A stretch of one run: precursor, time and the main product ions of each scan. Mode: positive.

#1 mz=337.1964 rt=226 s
337.1974:999 335.1881:473 327.7777:235 255.1935:210 160.0190:193 130.9983:175 163.1180:172 297.3093:172 135.0058:165 299.1412:165 321.2122:165 192.0813:154 221.1669:154 335.2283:154 209.1261:147 240.9540:140 295.1513:140 132.8958:137 234.1992:133 317.1669:133 137.0695:119 243.1059:119 327.8035:119 223.1129:116 99.0786:105 312.0588:91 305.1712:88 208.9679:81 209.2326:77 215.7690:74 335.1277:42 248.8335:21

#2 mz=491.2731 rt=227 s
491.2765:999 489.2775:650 487.9698:641 324.1736:544 158.9056:520 210.1133:503 353.1902:503 488.9920:503 337.1437:487 224.0178:471 233.0280:471 381.2048:471 298.1718:463 397.2477:463 467.9144:463 213.1401:455 295.6850:455 488.3057:447 166.0883:439 283.0876:439 342.0142:430 229.0680:422 276.1488:422 124.0783:414 128.9132:406 244.1279:398 336.1906:398 419.2258:398 391.1938:390 452.9973:390 459.2834:390 483.9497:390

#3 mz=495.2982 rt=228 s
493.2753:999 491.2772:639 475.2549:503 137.0875:428 492.2856:428 274.6988:421 343.0971:415 303.1303:408 489.2913:401 247.9208:387 435.4807:380 482.3035:380 197.8616:374 477.2771:374 112.0854:367 192.0345:367 218.1053:367 80.9779:353 255.0664:347 395.1758:347 487.9715:347 493.3468:347 287.1826:340 345.1314:340 481.1022:333 493.7699:333 476.5382:326 282.1809:320 325.1782:313 137.0672:306

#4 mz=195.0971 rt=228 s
195.0981:999 119.0838:264 156.0584:259 169.0583:249 193.1726:238 148.9533:228 174.9915:228 103.8519:223 120.0806:223 179.1068:162

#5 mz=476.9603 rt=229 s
475.2219:999 475.2765:945 303.1086:904 475.2638:904 199.1179:878 221.1434:864 133.0887:810 201.0745:756 229.0772:742 151.0716:729 317.1033:716 382.1888:716 109.0987:702 222.1479:702 414.6825:702 188.0999:675 399.6513:675 261.1415:661 475.0710:661 307.0936:635 267.0961:621 389.2126:621 403.6520:607 461.2791:607 195.1026:594 265.1740:594 283.1149:580 340.1434:580 397.2994:580 461.1671:580 181.0886:567 253.0268:567 379.2297:567 149.0602:554 161.1262:554 298.1028:554

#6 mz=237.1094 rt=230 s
237.1101:999 195.0982:151 115.0378:133 132.0781:133 227.0875:133 201.0577:130 219.1355:125 118.8516:123 211.1661:118 189.9854:116 207.1394:109 150.8565:97 181.8014:92 210.0801:92 192.1064:90 201.0953:90 188.9198:88 216.0909:85 217.1190:62 219.1011:26 228.0723:12

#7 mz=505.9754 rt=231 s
133.0842:999 483.1521:802 322.0917:776 243.1510:763 504.3116:763 386.1169:750 262.1170:736 335.1844:736 471.9356:736 265.8259:723 179.0695:710 190.1116:670 177.1150:644 277.1785:644 283.0978:644 353.2166:644 265.1490:631 287.1745:631 471.2787:631 505.9709:631 117.0898:618 330.0447:618 199.1348:605 249.1509:605 298.1165:605 352.1252:605 504.2535:605 322.1774:592 449.2401:592 183.0571:579 183.1837:579 246.1286:579 321.2065:579 492.1750:579 504.1983:579 181.0458:565

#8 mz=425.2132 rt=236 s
425.2176:999 423.2291:479 351.2105:362 225.1079:336 423.1956:326 248.1384:311 133.1070:306 173.0799:285 226.1165:275 275.1343:270 390.2417:265 95.0842:255 333.1213:255 145.0944:250 381.1737:250 388.2235:250 123.0412:245 215.1905:240 221.1551:240 109.0675:235 176.8418:235 345.3643:235 180.9867:229 220.0436:229 281.1220:229 209.1060:224 422.2425:224 217.1247:219 287.1741:219 325.1024:214 409.2597:214 267.1610:204 276.1307:204 140.1083:199 153.0570:199 213.9195:199

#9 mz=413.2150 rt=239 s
413.2122:999 411.2072:318 257.1335:103 353.2577:101 191.0677:99 357.1248:99 282.1910:93 411.1559:93 123.0430:91 146.0791:91 375.2464:91 323.1748:89 354.9280:89 192.0456:87 330.1386:87 109.0946:85 264.0797:83 359.2530:83 249.1038:81 238.1479:79 366.2199:79 194.0504:77 251.1592:77 275.1378:77 320.2262:77 394.2704:77 395.2398:77 397.2201:77 411.3464:77 133.8797:75 209.1119:75 311.1210:75 393.2594:74 107.0854:72 263.0619:72 308.2700:68

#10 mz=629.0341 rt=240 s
627.3423:999 453.2645:699 309.1933:688 492.9568:644 601.6823:633 621.6978:622 288.1803:611 164.0752:588 199.1263:588 243.1464:588 210.0800:577 227.0364:577 289.0662:577 493.8277:577 627.3765:577 343.0678:566 433.9207:566 491.3100:566 209.1464:555 149.0821:544 221.1346:544 417.1341:544 422.6560:544 612.7314:544 312.7802:533 627.2045:533 105.0296:522 292.0754:522 618.2615:522 626.7856:522 626.4089:511

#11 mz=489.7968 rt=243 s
472.2857:999 473.2204:973 221.1167:856 342.2167:830 209.9732:752 333.1650:752 358.1447:739 341.0469:727 486.5042:727 265.1638:700 147.0767:688 183.0274:688 199.1285:688 276.0728:661 393.2514:661 255.1173:649 358.0618:649 202.1229:636 222.1508:636 487.2479:636 127.1118:623 302.1609:610 133.0818:597 227.1233:597 296.6852:597 444.2756:597 458.2141:584 314.1720:571 401.0928:571 442.7039:571 457.2527:571 478.7784:571 481.2420:571 241.1055:558

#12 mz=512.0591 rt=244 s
309.1948:999 221.1383:765 510.5578:657 265.1576:588 133.0835:559 177.1141:531 199.1252:502 477.3191:462 166.0979:411 509.5720:400 309.1161:377 266.1698:371 509.2653:342 266.8391:331 338.8781:331 359.2264:331 509.0240:331 284.1333:320 287.1674:320 165.0862:314 124.0783:308 235.8131:303 243.1556:297 353.2090:297 493.2437:297 498.2556:297 500.0520:297 233.7821:285 241.8136:285 452.9549:285 146.0934:280 327.1978:280 337.1912:280 392.4781:280 251.1023:274 291.1609:274

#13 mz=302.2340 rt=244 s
302.2303:999 241.1363:457 226.0567:397 258.3156:384 143.0733:357 227.1628:344 261.1124:344 137.0578:331 144.0535:298 209.0484:298 103.0542:291 185.0578:278 227.1982:278 166.9120:265 223.1694:265 197.2266:251 249.1130:251 215.1000:245 237.0158:238 204.0145:232 283.1479:212 243.7269:185 248.1308:185 178.0933:172 259.1576:139 223.7614:66

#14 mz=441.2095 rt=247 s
441.2108:999 438.2866:76 381.2983:64 361.9818:62 227.0934:60 153.0892:57 109.1071:56 218.7526:54 254.1456:54 399.1662:52 171.1036:49 179.0509:49 279.0571:48 396.1935:46 403.2443:46 407.1431:46 165.0582:45 303.2206:45 264.1154:45 439.2568:45 151.0741:44 257.1847:44 377.1281:43 426.3013:43 179.1151:42 221.0991:41 197.0730:40 439.3646:40 323.1856:39 439.2162:39 121.0597:38 184.1007:38 201.0181:38 267.1027:37 409.2776:37 386.1287:36

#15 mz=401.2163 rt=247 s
401.2163:999 384.2069:213 367.2033:201 191.0678:198 347.2164:186 348.2259:186 351.1325:186 214.1176:182 213.1025:179 324.1344:175 399.3133:171 105.0683:167 275.1577:167 364.9376:167 275.0851:160 285.2014:160 383.2128:160 399.2218:160 251.1277:156 347.1348:156 190.0649:152 311.2089:152 272.3127:148 111.0784:144 209.1090:144 295.1891:144 323.1892:144 367.2438:144 386.1901:140 347.1867:137 349.1066:129 324.1954:125 381.1235:125 309.1233:122 243.1247:114 396.3957:103

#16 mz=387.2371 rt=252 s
387.2356:999 385.2484:794 369.2242:431 245.1396:404 367.1153:404 321.2217:376 371.2414:376 280.0918:363 357.1735:363 247.1380:349 345.1240:342 263.0617:335 351.2329:335 308.1056:329 369.2768:322 355.1298:315 148.0558:308 210.0856:308 201.1054:301 229.1463:301 294.1742:294 163.0646:287 325.0880:287 241.1085:280 324.1091:280 355.2090:280 121.0968:274 195.0330:274 155.1075:267 367.2564:267 189.1193:260 385.2177:260 179.0640:253 233.0887:253 337.1619:253 129.0940:246

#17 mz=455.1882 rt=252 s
455.1880:999 453.2075:409 109.1236:208 219.0970:172 326.1115:169 229.1162:165 440.2574:165 451.7697:165 364.2115:162 379.2062:162 307.2329:159 402.3852:159 423.1263:159 190.1334:156 262.1200:156 293.1885:156 155.9788:149 295.1342:149 319.2438:149 353.2051:146 170.0040:133 194.1307:133 422.2180:133 453.2544:133 329.0545:130 257.2196:126 300.0334:123 387.1380:123 424.1176:123 391.1268:120 120.0762:117 121.1012:117 310.1807:117 348.0288:117 377.3134:110 356.1624:107

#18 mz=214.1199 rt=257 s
214.1194:999 127.1140:91 154.1251:81 195.1415:78 176.1544:74 154.0831:64 194.1280:64 187.0749:53 210.1145:49

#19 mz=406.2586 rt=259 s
214.1184:999 351.1472:303 387.2414:270 163.1460:260 386.1871:260 221.1700:241 215.1237:237 341.1167:218 387.1734:218 110.0675:213 123.1180:213 204.0060:213 217.1189:213 169.0168:194 241.0498:194 155.1026:185 230.1507:185 309.1161:185 386.1285:185 103.0482:180 188.1080:175 216.1200:175 370.2605:175 273.2230:170 284.1535:170 404.2358:166 276.1219:161 197.2238:156 370.2260:156 394.0885:156 297.1344:151 363.2399:147 153.0866:137 388.0158:137 173.0459:123 205.1276:123

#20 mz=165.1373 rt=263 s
120.0772:999 139.0877:539 111.1157:529 103.0441:490 129.0601:490 125.9855:480 147.1104:430 150.9638:420 140.9813:400 149.0940:400 138.1247:380 121.0990:360 108.0761:330 151.0030:320

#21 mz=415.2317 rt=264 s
415.2291:999 125.0931:175 413.2608:154 97.1004:126 228.1339:126 314.2707:116 163.1103:112 191.0648:110 126.0995:106 167.1075:104 171.0995:104 245.1521:104 309.2070:104 323.1317:104 91.0484:102 227.1267:97 261.1092:97 413.2151:97 267.1610:95 399.1380:93 245.1240:89 273.1637:89 307.0829:89 323.1547:89 381.2669:89 226.1345:87 398.2235:87 232.1781:85 399.2334:85 107.0832:83 413.1557:83 397.2253:81 219.0675:79 97.0074:77 181.0483:77 209.1520:77

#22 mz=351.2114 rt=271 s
351.2152:999 349.1983:598 349.2409:245 256.1101:233 289.1914:229 329.7663:221 309.1548:209 150.0801:205 195.0971:205 217.1894:197 257.1240:197 203.8754:193 221.1553:189 308.2037:185 131.0007:177 317.2451:173 178.9763:165 300.9928:160 333.2124:160 335.2172:156 94.1299:152 235.1658:152 237.1508:152 249.8708:152 293.1751:148 308.2701:148 299.2068:144 307.1633:144 332.2830:136 279.9755:132 191.0127:128 206.0123:116 282.2680:116 301.0999:104 170.1806:88 306.2571:60

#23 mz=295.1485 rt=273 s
295.1514:999 293.2391:687 293.2068:664 142.1181:572 160.1348:519 286.1467:370 233.0799:335 248.0997:323 193.0261:318 229.1556:318 176.1228:283 257.2469:277 233.1467:271 239.2150:271 268.9763:271 277.2117:266 98.9837:254 174.1133:254 278.2432:254 142.1347:248 278.1403:248 183.0006:231 96.0903:225 263.1169:219 123.0386:208 237.1080:208 171.1323:202 239.1503:202 279.1935:202 180.9226:196 259.1322:191 293.1623:185 237.1447:179 276.1557:162

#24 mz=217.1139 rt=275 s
142.1275:999 140.1201:977 109.1029:866 215.1264:866 132.0574:755 177.0854:732 201.1535:711 145.1065:666 76.9999:511 199.1375:400 177.0113:355

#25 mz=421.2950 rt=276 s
421.2960:999 419.2492:757 419.2615:652 207.1737:557 285.1678:547 336.7384:547 269.1558:525 404.2601:525 195.0943:515 227.1954:515 269.0089:515 259.1353:505 115.1082:494 301.7357:494 403.2403:473 133.0864:463 324.2527:441 141.0122:431 337.1732:431 402.1859:431 212.0404:389 403.1724:378 123.0408:368 163.1130:357 335.2063:326 249.1509:305 343.1711:305 419.1853:305 158.0088:294 386.3399:284 201.1028:273 291.1815:273 335.1808:252 401.1169:242 370.2377:231 170.1236:63

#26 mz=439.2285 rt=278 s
439.2282:999 437.2467:441 315.1288:308 355.1755:302 253.1376:296 379.1212:290 159.1140:285 263.1006:273 275.1510:273 287.0496:267 391.6586:267 133.1048:261 365.1809:256 153.0891:250 299.1517:250 409.1929:250 221.0753:244 434.5303:244 436.2390:244 271.1906:238 282.1242:238 192.9043:232 277.1884:232 422.3041:232 364.1851:226 370.1802:226 235.0895:221 379.1560:221 167.1076:215 303.1547:215 273.0948:209 114.1025:203 225.1361:203 309.2072:197 267.1579:192 419.1996:192

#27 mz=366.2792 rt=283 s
262.2146:999 366.2797:902 307.2703:827 247.2165:698 180.0776:602 259.2057:591 172.9389:569 321.3073:537 364.2135:505 321.2875:494 127.0691:473 327.3384:451 346.1305:430 229.1886:419 235.1383:408 240.2299:408 274.8836:408 209.9934:376 322.1344:376 263.2136:322 281.1722:322 348.2592:312 165.0761:301 364.2762:301 209.1463:279 261.2412:247 308.2735:247 346.2416:247

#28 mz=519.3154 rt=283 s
519.3187:999 397.2477:596 193.1117:567 473.7185:567 145.1017:538 201.1337:538 476.7164:538 235.1596:509 133.0978:500 313.1498:490 388.2158:490 123.0439:480 307.1598:471 165.0249:461 188.0972:461 516.7813:442 227.1713:432 440.0029:432 457.2561:432 287.1743:423 329.1958:423 141.0901:413 207.0533:413 361.2285:413 231.1391:394 301.1136:394 366.2617:394 421.2617:394 217.8615:384 243.1743:384 488.2706:384 291.1678:375 218.1260:365 220.1677:365 312.1855:365 419.2177:365

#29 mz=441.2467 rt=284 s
439.2289:999 327.0180:481 441.2426:474 427.3044:414 215.0359:377 185.0768:370 291.0715:348 343.2226:348 171.1009:333 217.1101:333 277.9477:333 125.0914:326 271.9514:326 93.0689:318 205.0136:318 423.2043:318 331.1193:311 271.1675:303 341.1314:303 425.2744:296 427.2468:296 221.1730:289 389.0162:289 312.1750:281 166.1544:274 253.1122:274 362.1331:274 371.2876:274 239.1009:266 263.1329:266 394.2269:266 410.2523:266 423.2452:259 99.0767:252 287.9370:252 380.1720:252

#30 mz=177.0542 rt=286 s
149.0188:999 130.9983:581 137.0462:470 158.1138:470 121.0421:435 124.1071:427 147.0476:418 175.0809:367 177.0562:350 106.9906:342 140.1060:307 146.9897:282 100.1175:43

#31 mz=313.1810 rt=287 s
313.1808:999 171.0997:160 311.1924:132 149.1344:120 293.2125:109 181.0778:94 174.1105:91 311.2141:91 219.7751:90 295.2061:85 275.1345:83 218.1671:81 300.7476:80 133.0978:75 201.1592:75 277.2248:75 195.1359:73 223.1370:73 135.0798:72 295.2300:72 119.0860:68 253.1723:68 245.0649:67 249.1854:63 279.1979:63 203.7698:62 250.1855:62 297.0761:60 149.0136:59 177.1649:59 291.1747:59 295.1035:55 125.0936:52 161.0908:47 107.0895:39 165.9928:34

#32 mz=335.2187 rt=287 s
335.2180:999 295.0864:253 263.0360:244 320.2048:244 131.0872:235 325.1779:208 239.0948:199 333.2022:185 130.9960:181 187.1457:181 278.2397:176 163.1689:172 169.0194:172 212.9833:172 173.0145:163 193.1144:158 329.3507:158 297.2099:154 105.0703:149 245.0743:149 261.1125:149 245.0046:131 291.1882:131 329.1088:127 319.1515:113 148.0922:108 272.1582:104 333.6847:63

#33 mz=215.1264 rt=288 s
197.1568:999 204.1198:999 195.0637:944 194.1169:854 186.0990:836 213.1314:836 172.0708:781 183.0840:763 195.1026:726 120.0544:708 105.0561:672 171.0853:672 199.0055:600 106.0662:490 207.8618:182

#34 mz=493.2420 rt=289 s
493.2428:999 183.1001:147 223.1427:125 249.0598:119 281.2690:117 211.1198:112 446.2579:102 193.1172:97 241.0900:97 398.9712:97 447.2465:97 283.0475:95 275.0850:93 420.1270:93 249.1406:91 275.1566:91 437.2103:91 155.9565:89 128.0515:87 433.2658:87 189.0729:84 431.2135:84 421.2414:82 163.0697:78 377.1628:78 417.4429:78 448.8389:78 165.0965:76 187.1049:74 413.2611:74 442.8380:74 390.9617:71 449.7163:71 491.2859:71 126.9794:69 326.1907:69

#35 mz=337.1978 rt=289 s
337.1969:999 335.2177:624 244.9930:254 191.0429:223 293.2125:223 121.0991:201 295.1411:189 163.0392:170 124.0540:166 327.6553:166 275.1213:163 322.3238:155 329.3544:148 131.0097:144 183.1001:144 247.0536:144 317.1919:140 111.1119:136 261.0322:132 335.2936:129 103.0462:121 167.1049:121 285.1778:102 168.1098:98 297.1996:68 168.0815:64 191.0704:57 274.7385:42

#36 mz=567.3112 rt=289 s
565.3593:999 565.2958:873 251.1623:544 353.2165:492 146.0911:477 564.3678:440 561.2975:410 323.1104:403 265.1707:395 283.0844:388 123.0783:365 289.1372:365 459.5273:365 536.3500:365 163.0723:358 389.1968:358 219.1059:350 409.2734:350 221.1286:343 349.1177:343 552.7393:343 165.0556:336 312.1082:336 322.1309:336 375.7225:336 512.9653:336 211.0908:328 524.7202:328 564.0215:328 97.0643:321 321.0815:321 563.3505:321 565.4688:321 189.1249:313 244.7722:313 502.1149:313

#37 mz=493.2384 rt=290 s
493.2409:999 449.3029:213 145.1041:206 309.0882:206 127.1095:195 193.1172:195 235.1231:195 431.8130:195 141.0901:181 369.1088:181 308.0464:178 475.2710:178 155.1076:174 123.1114:171 151.1132:171 252.9476:171 481.9235:171 124.0673:167 491.2929:167 105.0642:164 121.1013:156 305.1574:156 443.1606:156 184.0656:153 491.3452:153 336.2126:149 387.1656:149 446.1570:149 185.9415:146 213.0211:146 357.1587:146 484.7544:146 356.1213:142 338.3984:135 486.9435:135 198.0941:132

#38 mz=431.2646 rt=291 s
417.2437:999 413.2671:624 317.0679:593 383.6570:593 429.0795:593 369.1355:552 391.2058:552 277.1552:531 395.1640:531 153.0866:510 350.1634:510 376.2512:510 150.8808:489 429.2279:489 133.9810:468 378.8151:468 384.2146:468 411.2366:468 79.8909:458 155.0605:437 249.2168:437 147.9179:416 243.1619:416 220.1973:395 231.1241:395 334.1248:395 159.2094:385 211.1342:385 329.2460:385 377.2827:385 187.1076:375 245.1366:375 428.2481:375 289.1440:364 411.2810:364 313.2203:343

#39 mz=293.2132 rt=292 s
160.1311:999 291.1917:646 127.1701:578 263.1329:568 179.1014:558 140.1084:548 160.8484:460 219.1766:460 245.2176:460 107.0812:441 161.0962:441 95.0493:431 209.1118:431 211.1689:431 252.1442:421 273.2099:421 142.1195:411 161.1313:411 128.8522:401 246.1067:401 143.1210:392 136.9204:382 291.1558:382 151.0985:372 218.1054:362 163.0011:333 279.1036:313 277.2149:264 291.1101:264 195.1499:255 195.0665:245 235.2177:196 139.0690:176 161.9559:176 251.1655:176 273.1770:166

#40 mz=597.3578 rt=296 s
595.3441:999 597.3615:961 593.7264:733 161.0983:524 250.2389:514 316.2959:504 487.6813:504 155.0976:495 307.1945:495 568.1599:495 579.3729:495 410.1756:485 594.3715:476 117.0854:457 129.9207:457 342.2350:457 166.0902:447 346.2785:447 397.2396:447 281.1353:438 545.9798:438 335.2133:428 561.3680:428 308.1851:419 401.2481:419 559.3127:419 594.5559:419 595.4001:419 166.1286:400 594.3379:400 121.1012:381 205.0819:381 211.0589:371 266.2444:371 279.1899:371 337.2825:371

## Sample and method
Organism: Homo sapiens
Instrument: maXis
Preparation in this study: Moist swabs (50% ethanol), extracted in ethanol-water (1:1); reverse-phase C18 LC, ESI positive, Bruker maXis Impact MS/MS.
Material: skin swab
Method: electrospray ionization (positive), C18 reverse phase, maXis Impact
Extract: ethanol-water (1:1)
Clinical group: healthy
Project: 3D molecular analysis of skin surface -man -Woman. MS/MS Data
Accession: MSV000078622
